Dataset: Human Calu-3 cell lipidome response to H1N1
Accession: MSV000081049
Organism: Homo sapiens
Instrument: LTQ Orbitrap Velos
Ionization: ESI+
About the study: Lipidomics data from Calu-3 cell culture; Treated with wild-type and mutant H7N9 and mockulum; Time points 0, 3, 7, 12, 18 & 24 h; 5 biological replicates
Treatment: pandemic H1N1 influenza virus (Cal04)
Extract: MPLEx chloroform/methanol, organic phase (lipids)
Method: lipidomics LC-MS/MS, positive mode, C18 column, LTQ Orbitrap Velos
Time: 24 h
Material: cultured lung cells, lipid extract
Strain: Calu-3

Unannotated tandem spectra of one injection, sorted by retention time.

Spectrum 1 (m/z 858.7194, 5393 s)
mz	int
183.9601	100.00
858.7251	18.05

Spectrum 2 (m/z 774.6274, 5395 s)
mz	int
184.0223	100.00
714.1409	4.75
731.6979	17.81
756.7130	17.48

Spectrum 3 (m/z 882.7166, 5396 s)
mz	int
184.0750	21.91
599.6476	12.55
600.5547	10.61
625.5593	7.18
626.4972	8.22
699.7675	5.68
797.6195	13.00
822.6642	23.75
823.8051	100.00
824.7400	6.23
864.7883	9.75
865.4462	6.15
866.2810	4.24

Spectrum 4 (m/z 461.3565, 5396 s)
mz	int
95.0845	7.62
109.0992	8.37
123.1155	4.35
137.9987	15.75
149.0215	35.40
161.9986	6.79
179.0240	16.65
205.9640	4.61
222.9733	100.00
223.9746	31.27
224.9753	21.39
387.0869	4.04
387.2284	6.46
403.2224	5.70
459.1837	13.64

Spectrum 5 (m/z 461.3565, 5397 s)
mz	int
141.1322	22.16
155.1053	14.82
195.1438	6.38
231.1012	5.62
253.1822	6.32
267.2670	7.64
269.1786	8.18
289.1771	41.44
301.2431	5.61
303.1183	35.73
307.2804	30.72
321.3077	13.86
327.0377	8.38
349.1344	7.09
358.9653	10.94
373.2809	7.62
375.2841	10.90
376.2361	6.74
377.3515	5.31
379.3429	7.84
381.4101	6.87
385.2680	10.32
387.2461	19.74
389.1458	10.44
398.3012	7.49
399.4805	6.40
401.2073	72.51
402.2441	9.63
403.2701	63.40
405.1036	30.95
416.8570	19.89
417.9526	12.58
429.2975	5.63
443.3189	100.00
444.2780	51.33
452.7321	22.83

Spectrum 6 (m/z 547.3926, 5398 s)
mz	int
133.0841	11.54
193.0101	11.80
263.0151	12.60
292.2319	4.45
305.1341	100.00
467.2171	4.05

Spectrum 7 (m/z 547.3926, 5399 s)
mz	int
305.1201	100.00
323.1563	19.58
417.3560	9.82
435.2737	58.25
487.2424	14.48
489.2509	10.29
529.4263	36.43
530.3839	42.19
538.5342	5.38

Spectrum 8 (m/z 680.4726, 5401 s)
mz	int
205.0081	8.52
309.3419	13.15
369.4388	7.60
410.2581	8.55
425.3181	6.73
428.4108	6.49
450.3237	5.72
452.3613	8.12
456.5451	5.99
492.5423	7.84
497.3562	6.40
507.1858	6.91
548.3585	6.06
563.3021	7.88
568.3716	8.50
581.2504	9.49
582.6540	10.44
584.2634	21.40
592.2312	7.81
595.3449	23.33
598.0588	8.06
606.3833	9.49
618.6364	11.89
619.8829	17.18
620.6230	12.30
621.7980	36.77
624.3406	56.56
632.6242	15.51
637.7800	12.41
645.3130	13.67
648.4098	7.09
652.6631	9.49
662.4012	94.37
663.5127	100.00
671.2394	18.24
671.9613	8.19

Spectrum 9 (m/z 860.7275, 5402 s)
mz	int
184.0953	100.00
185.0856	34.42
186.1151	9.38
465.3143	5.44
519.3000	4.87
563.6192	5.86
578.1915	7.53
589.5438	6.05
591.4604	4.67
594.6548	5.35
602.3867	4.41
604.0627	12.84
606.5010	4.76
624.0860	5.71
653.6357	6.81
675.4974	13.35
677.8411	8.64
687.5919	4.73
691.3627	5.38
742.5798	8.98
766.8000	4.69
773.6584	10.94
799.9382	6.48
800.6761	12.28
801.9583	26.54
813.5060	4.41
815.5996	12.68
818.6973	7.14
825.0562	5.04
825.8950	7.36
828.2878	8.14
836.4507	4.44
842.6348	31.01
843.4940	20.11
844.3025	12.44
851.5002	5.87

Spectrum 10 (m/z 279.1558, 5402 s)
mz	int
95.0843	31.04
107.0839	9.89
109.0630	7.58
109.0997	21.29
116.9662	14.15
121.0994	21.53
123.0786	13.70
123.0898	7.84
123.1147	15.32
125.0690	8.97
133.1000	9.81
135.1146	18.96
137.0948	8.31
137.1302	9.63
139.0734	7.94
149.0212	100.00
149.1313	10.31
182.9896	10.12
201.0443	24.21
205.9706	27.99
206.9711	18.12
207.9717	26.50
218.9055	9.11
219.0385	35.22
221.1117	11.36
222.9727	27.20
224.9739	11.19
236.0001	13.51
236.9987	20.31
237.0470	10.39
243.2062	11.52
251.0048	9.41
261.0571	8.34
261.1309	8.32
261.1613	19.64
261.2162	15.49

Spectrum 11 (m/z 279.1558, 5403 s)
mz	int
121.9791	8.88
148.9954	21.53
163.1200	6.99
164.1528	5.00
167.0719	15.69
169.1392	8.65
170.9187	5.40
181.0511	6.82
205.0826	100.00
218.0060	5.78
219.1480	26.54
221.1677	7.62
222.7502	6.06
236.2210	11.02
243.2037	25.63
249.0614	7.33
251.2839	17.83
261.2370	97.12
262.1778	10.62

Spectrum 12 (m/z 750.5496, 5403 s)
mz	int
184.0706	100.00
185.0742	20.64
186.0751	9.29
314.8974	6.54
315.8987	4.13
316.8984	10.11
398.9882	8.76
399.9906	7.14
400.9918	18.75

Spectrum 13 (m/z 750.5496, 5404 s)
mz	int
184.0859	71.27
185.0437	25.40
361.3723	13.39
364.3000	43.68
390.3123	100.00
494.3368	14.28
508.3560	11.61
565.6014	15.95
591.3738	11.36
602.6932	16.99
609.5693	18.59
618.7030	17.14
626.6776	10.77
636.7242	10.84
646.7947	8.66
657.0688	10.49
663.5116	8.49
665.1940	23.31
668.2732	11.85
676.7139	28.54
687.6992	12.74
689.7036	8.93
690.4940	18.89
691.3029	21.89
692.0226	78.65
693.0070	29.73
697.5957	15.74
705.6306	8.96
706.2699	14.38
707.5679	49.31
708.4675	12.24
718.3995	10.86
731.9767	38.71
732.6561	65.17
733.4506	24.32
741.1593	8.47

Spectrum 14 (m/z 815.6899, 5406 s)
mz	int
184.0886	100.00
185.1001	10.75
252.0379	6.67
286.2368	6.84
392.2650	5.59
403.3474	6.15
422.3333	6.26
437.2538	6.37
440.1905	7.01
474.2841	7.30
489.2851	14.63
515.5764	6.18
531.4604	5.50
559.5086	30.45
563.0875	7.58
573.4418	14.77
577.6113	6.44
584.5330	6.72
621.5175	12.23
631.1778	9.37
633.4572	6.14
643.3667	9.24
674.9172	9.63
675.6699	10.85
699.7639	5.30
703.4357	12.56
727.6930	6.27
735.7365	7.13
753.8834	7.61
755.4991	18.37
756.6426	34.42
757.6464	34.55
783.4089	5.96
797.7587	99.03
798.6328	53.68
799.6715	6.09
